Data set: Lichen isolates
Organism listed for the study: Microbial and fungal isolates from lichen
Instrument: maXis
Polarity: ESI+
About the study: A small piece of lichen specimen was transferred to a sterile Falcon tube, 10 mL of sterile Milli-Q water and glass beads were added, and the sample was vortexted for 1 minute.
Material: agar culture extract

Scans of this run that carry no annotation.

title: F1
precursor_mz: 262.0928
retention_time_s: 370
peak_mz    Rel. Int.
---------------------
262.0959   100
255.1006   7
234.0567   7
220.1317   6
219.0876   9
217.0744   21
214.9241   6
178.9859   8
161.0912   6
107.0514   7

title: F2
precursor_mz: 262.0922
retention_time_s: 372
peak_mz    Rel. Int.
---------------------
262.0945   100
244.0890   8
234.2455   5
227.7807   5
219.0897   13
218.0815   8
217.0708   16
193.8621   5
171.0552   5
169.8417   6

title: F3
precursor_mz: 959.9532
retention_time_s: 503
peak_mz    Rel. Int.
---------------------
917.8804   79
868.6290   100
847.7200   79
846.7467   89
822.1503   84
765.7720   84
613.7488   96
415.0536   80
260.9451   75
127.0852   91

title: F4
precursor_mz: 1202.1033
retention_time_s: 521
peak_mz    Rel. Int.
---------------------
1092.8075  4
1039.1146  5
944.9891   6
943.9929   41
283.1497   4
283.1150   8
282.1170   17
281.1132   100
190.1362   4
91.0999    5

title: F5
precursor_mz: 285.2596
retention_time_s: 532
peak_mz    Rel. Int.
---------------------
285.2628   100
271.2335   4
268.2355   5
267.1580   5
226.2142   11
226.1135   5
225.2358   5
200.9144   4
163.1490   5
131.1264   5

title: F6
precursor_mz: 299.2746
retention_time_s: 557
peak_mz    Rel. Int.
---------------------
299.2781   100
297.2654   16
282.2574   11
240.2452   14
240.2222   12
235.1390   9
199.2309   9
170.8626   11
145.9461   10
125.1316   9

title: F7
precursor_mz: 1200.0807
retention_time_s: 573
peak_mz    Rel. Int.
---------------------
999.0862   12
966.0388   8
946.0682   9
944.0020   35
787.1526   12
280.1020   36
279.0961   100
274.1460   9
257.9124   10
256.1318   9

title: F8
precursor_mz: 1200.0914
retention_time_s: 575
peak_mz    Rel. Int.
---------------------
1009.5822  8
946.0051   11
944.9926   8
943.9730   19
862.0596   9
332.1113   8
281.1103   12
280.1003   10
279.0981   100
191.8858   8

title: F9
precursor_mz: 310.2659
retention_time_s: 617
peak_mz    Rel. Int.
---------------------
310.2703   100
281.2606   6
279.1150   6
271.8899   9
255.8134   6
211.9872   6
168.1393   6
155.0630   8
145.9751   6
72.9598    7

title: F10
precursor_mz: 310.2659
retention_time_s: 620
peak_mz    Rel. Int.
---------------------
310.2678   100
265.0859   5
252.1936   6
247.0802   7
232.0572   9
201.9087   8
186.8841   8
178.0418   10
171.0265   7
129.0176   11

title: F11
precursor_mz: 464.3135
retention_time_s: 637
peak_mz    Rel. Int.
---------------------
464.3186   100
446.3106   7
428.9429   6
409.8795   5
321.0297   5
289.2878   9
288.2908   21
270.2792   5
226.1467   5
144.0623   6

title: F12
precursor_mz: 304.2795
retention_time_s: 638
peak_mz    Rel. Int.
---------------------
304.2840   100
291.1705   3
275.1158   2
259.7570   2
257.2628   3
256.2608   5
248.2082   2
244.2448   2
214.7580   2
122.0787   3

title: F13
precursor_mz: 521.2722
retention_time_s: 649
peak_mz    Rel. Int.
---------------------
521.2782   74
433.4725   8
423.1680   8
381.2429   8
357.1783   7
356.1871   9
355.1801   97
190.0803   7
189.0852   100
85.0632    9

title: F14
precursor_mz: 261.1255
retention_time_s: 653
peak_mz    Rel. Int.
---------------------
261.1279   100
259.0844   9
237.0892   12
225.1033   9
213.2404   15
201.0689   9
201.0343   9
189.0565   9
167.8942   10
152.1644   9

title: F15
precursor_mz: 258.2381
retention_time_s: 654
peak_mz    Rel. Int.
---------------------
258.2405   21
214.2490   4
213.2397   15
212.2359   100
201.0729   5
178.9009   5
163.8720   4
140.0791   5
113.9618   4
89.0484    4

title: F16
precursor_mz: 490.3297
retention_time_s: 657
peak_mz    Rel. Int.
---------------------
473.3228   16
472.3266   30
356.3123   11
320.2903   10
315.3023   15
314.3022   100
297.2932   15
296.2927   26
278.2848   9
141.0144   12

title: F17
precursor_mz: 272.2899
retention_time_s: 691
peak_mz    Rel. Int.
---------------------
272.2935   100
269.0943   5
264.2093   4
226.2508   17
195.1115   4
189.1140   5
183.0647   4
174.9851   5
158.9571   7
138.1306   4

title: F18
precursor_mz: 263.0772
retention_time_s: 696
peak_mz    Rel. Int.
---------------------
263.0792   100
261.1300   78
247.1239   7
238.0106   8
235.0819   10
223.9189   7
219.0864   12
199.1099   7
191.0631   10
133.0617   10

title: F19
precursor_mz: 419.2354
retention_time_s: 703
peak_mz    Rel. Int.
---------------------
419.2374   100
417.2506   8
417.2127   7
417.1530   10
379.9969   7
334.1532   10
328.0974   7
306.1426   7
247.8697   8
234.9409   8

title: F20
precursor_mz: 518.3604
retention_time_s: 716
peak_mz    Rel. Int.
---------------------
518.3682   100
500.3549   16
342.3305   16
325.3356   8
324.3263   8
322.3124   7
320.3524   8
121.0947   6
116.0729   6
109.0970   6

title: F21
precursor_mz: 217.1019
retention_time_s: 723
peak_mz    Rel. Int.
---------------------
217.1026   100
215.1402   8
206.9059   8
201.1376   7
200.9174   7
162.0451   8
156.9649   10
152.1718   10
61.9475    8

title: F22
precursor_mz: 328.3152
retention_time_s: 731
peak_mz    Rel. Int.
---------------------
328.3182   100
310.3070   53
295.0924   7
292.2991   8
120.0680   7
118.0475   6
107.0832   6
106.9608   6
103.0550   6
95.0865    7

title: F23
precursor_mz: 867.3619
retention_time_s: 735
peak_mz    Rel. Int.
---------------------
457.4056   5
456.1655   6
455.1667   20
454.1702   40
453.1654   100
452.3040   3
438.1910   4
340.6577   3
295.0419   4
220.1766   3

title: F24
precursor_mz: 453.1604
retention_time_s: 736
peak_mz    Rel. Int.
---------------------
453.1656   100
422.2948   9
372.3685   9
313.2647   8
312.2586   21
311.2548   36
239.1575   8
179.8339   10
135.1155   10
49.0412    9

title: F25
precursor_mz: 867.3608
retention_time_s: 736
peak_mz    Rel. Int.
---------------------
456.1668   5
455.1690   13
454.1684   27
453.1659   100
437.1958   6

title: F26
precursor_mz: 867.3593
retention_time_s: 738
peak_mz    Rel. Int.
---------------------
456.1645   9
455.1646   16
454.1688   24
453.1661   100

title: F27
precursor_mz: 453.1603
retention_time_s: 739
peak_mz    Rel. Int.
---------------------
371.1640   24
356.3520   26
314.2611   25
312.2619   23
311.2602   100
299.2655   26
237.9343   24
208.9037   27
198.0475   26
140.9617   26

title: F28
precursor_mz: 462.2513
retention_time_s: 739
peak_mz    Rel. Int.
---------------------
459.4051   19
420.2127   18
419.2154   100
300.2659   20
299.2549   85
207.1080   20
198.0811   16
195.0014   20
164.0069   24
120.9662   23

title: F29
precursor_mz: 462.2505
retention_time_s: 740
peak_mz    Rel. Int.
---------------------
462.2543   100
460.3990   7
459.4016   7
424.6789   5
420.2129   8
419.2147   32
367.9876   5
300.2590   12
299.2596   28
164.0071   36

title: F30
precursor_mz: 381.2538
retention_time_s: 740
peak_mz    Rel. Int.
---------------------
381.2574   100
379.6904   10
353.8648   11
335.8654   9
335.2856   9
298.2227   11
291.2485   8
278.1515   9
197.1156   8
171.0622   16
